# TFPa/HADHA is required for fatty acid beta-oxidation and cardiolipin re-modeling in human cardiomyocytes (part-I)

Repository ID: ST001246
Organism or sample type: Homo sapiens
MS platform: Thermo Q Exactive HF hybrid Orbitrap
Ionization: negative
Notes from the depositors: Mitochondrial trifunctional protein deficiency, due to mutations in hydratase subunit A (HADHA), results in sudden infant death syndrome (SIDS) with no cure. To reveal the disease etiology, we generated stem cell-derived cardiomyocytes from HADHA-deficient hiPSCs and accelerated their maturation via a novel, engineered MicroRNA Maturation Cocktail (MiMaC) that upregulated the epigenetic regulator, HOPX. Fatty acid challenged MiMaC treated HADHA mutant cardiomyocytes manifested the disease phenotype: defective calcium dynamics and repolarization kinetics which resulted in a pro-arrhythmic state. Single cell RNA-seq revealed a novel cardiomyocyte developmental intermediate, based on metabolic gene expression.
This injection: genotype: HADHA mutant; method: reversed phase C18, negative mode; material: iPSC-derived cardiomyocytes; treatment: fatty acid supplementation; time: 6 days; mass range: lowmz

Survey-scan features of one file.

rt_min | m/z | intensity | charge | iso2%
7.83 | 101.932 | 9.2e5 | - | -
7.83 | 112.984 | 7.4e5 | - | -
7.83 | 130.040 | 3.7e5 | - | -
7.83 | 670.592 | 2.2e5 | 1 | -
7.83 | 216.934 | 1.3e5 | - | -
7.84 | 215.896 | 1.2e5 | - | -
7.84 | 212.017 | 7.3e5 | - | -
7.84 | 212.050 | 1.2e5 | - | -
7.87 | 116.927 | 1.1e6 | - | -
7.87 | 212.128 | 4.9e5 | - | -
7.87 | 127.036 | 1.2e5 | - | -
7.87 | 211.226 | 1.7e5 | - | -
7.90 | 112.985 | 6.2e5 | - | -
7.90 | 121.943 | 1.8e5 | - | -
7.90 | 139.006 | 3.3e5 | - | -
7.91 | 239.059 | 2.2e5 | - | -
7.92 | 212.134 | 6.5e5 | - | -
7.92 | 165.040 | 1.4e5 | - | -
7.92 | 102.956 | 1.3e5 | - | -
7.92 | 215.900 | 1.2e5 | - | -
7.95 | 101.932 | 9.0e5 | - | -
7.95 | 102.931 | 2.8e5 | - | -
7.95 | 112.984 | 7.0e5 | - | -
7.95 | 121.040 | 1.9e5 | - | -
7.95 | 174.954 | 1.6e5 | - | -
7.97 | 212.020 | 6.1e5 | - | -
7.97 | 211.227 | 1.6e5 | - | -
7.98 | 212.100 | 1.4e5 | - | -
7.98 | 211.230 | 1.3e5 | - | -
7.98 | 480.487 | 5.6e5 | - | -
7.98 | 212.015 | 5.4e5 | - | -
7.98 | 683.584 | 1.8e5 | 1 | -
7.98 | 212.927 | 1.6e5 | - | -
7.99 | 116.920 | 2.4e5 | - | -
8.00 | 188.971 | 2.6e5 | - | -
8.01 | 139.006 | 3.4e5 | - | -
8.01 | 143.990 | 1.9e5 | - | -
8.02 | 112.984 | 7.2e5 | - | -
8.02 | 194.988 | 1.4e5 | - | -
8.02 | 141.052 | 1.4e5 | - | -
8.03 | 262.976 | 1.4e5 | - | -
8.03 | 208.354 | 1.3e5 | - | -
8.04 | 369.241 | 6.0e5 | 1 | -
8.04 | 417.322 | 1.1e5 | - | -
8.04 | 160.979 | 1.5e5 | - | -
8.05 | 395.266 | 1.3e5 | - | -
8.06 | 212.093 | 2.8e5 | - | -
8.06 | 141.018 | 1.2e5 | - | -
8.07 | 212.924 | 1.3e5 | - | -
8.08 | 710.624 | 2.8e5 | - | -
8.08 | 734.668 | 2.4e5 | 1 | -
8.08 | 737.643 | 2.3e5 | 1 | -
8.08 | 284.991 | 1.1e5 | - | -
8.09 | 187.009 | 1.9e5 | - | -
8.09 | 212.047 | 1.2e5 | - | -
8.09 | 697.465 | 2.2e5 | 2 | -
8.09 | 158.938 | 2.0e5 | - | -
8.09 | 720.653 | 1.9e5 | 1 | -
8.09 | 666.642 | 1.6e5 | - | -
8.10 | 808.614 | 7.6e5 | 1 | -
8.10 | 652.626 | 1.2e5 | 1 | -
8.11 | 134.893 | 6.7e5 | - | -
8.11 | 713.633 | 1.7e5 | - | -
8.11 | 263.950 | 1.5e5 | - | -
8.12 | 212.059 | 4.5e5 | - | -
8.14 | 648.629 | 3.8e5 | 1 | -
8.14 | 211.230 | 1.8e5 | - | -
8.14 | 135.894 | 1.7e5 | - | -
8.14 | 810.620 | 1.6e5 | - | -
8.14 | 748.488 | 1.3e5 | - | -
8.15 | 735.480 | 2.3e5 | 2 | -
8.15 | 212.055 | 2.1e5 | - | -
8.15 | 431.193 | 1.5e5 | - | -
8.16 | 114.935 | 2.5e5 | - | -
8.17 | 212.015 | 6.9e5 | - | -
8.18 | 692.657 | 6.9e5 | 1 | 10
8.18 | 678.641 | 5.3e5 | 1 | -
8.18 | 255.073 | 1.8e5 | - | -
8.18 | 806.627 | 1.7e5 | - | -
8.18 | 273.979 | 1.4e5 | - | -
8.18 | 339.233 | 1.4e5 | - | -
8.18 | 282.252 | 1.3e5 | - | -
8.19 | 345.138 | 2.0e5 | - | -
8.19 | 212.100 | 1.7e5 | - | -
8.19 | 339.200 | 1.6e5 | - | -
8.19 | 215.899 | 1.5e5 | - | -
8.19 | 208.351 | 1.4e5 | - | -
8.19 | 211.226 | 2.3e5 | - | -
8.19 | 212.928 | 2.2e5 | - | -
8.19 | 346.132 | 1.1e5 | - | -
8.20 | 212.018 | 7.9e5 | 1 | -
8.20 | 605.447 | 2.6e5 | - | -
8.20 | 725.486 | 2.3e5 | - | -
8.20 | 256.083 | 1.4e5 | - | -
8.20 | 151.039 | 1.1e5 | - | -
8.21 | 294.179 | 1.8e5 | - | -
8.21 | 360.148 | 1.3e5 | - | -
8.22 | 239.095 | 1.2e5 | - | -
8.22 | 316.104 | 4.0e5 | - | -
8.22 | 298.130 | 3.1e5 | - | -
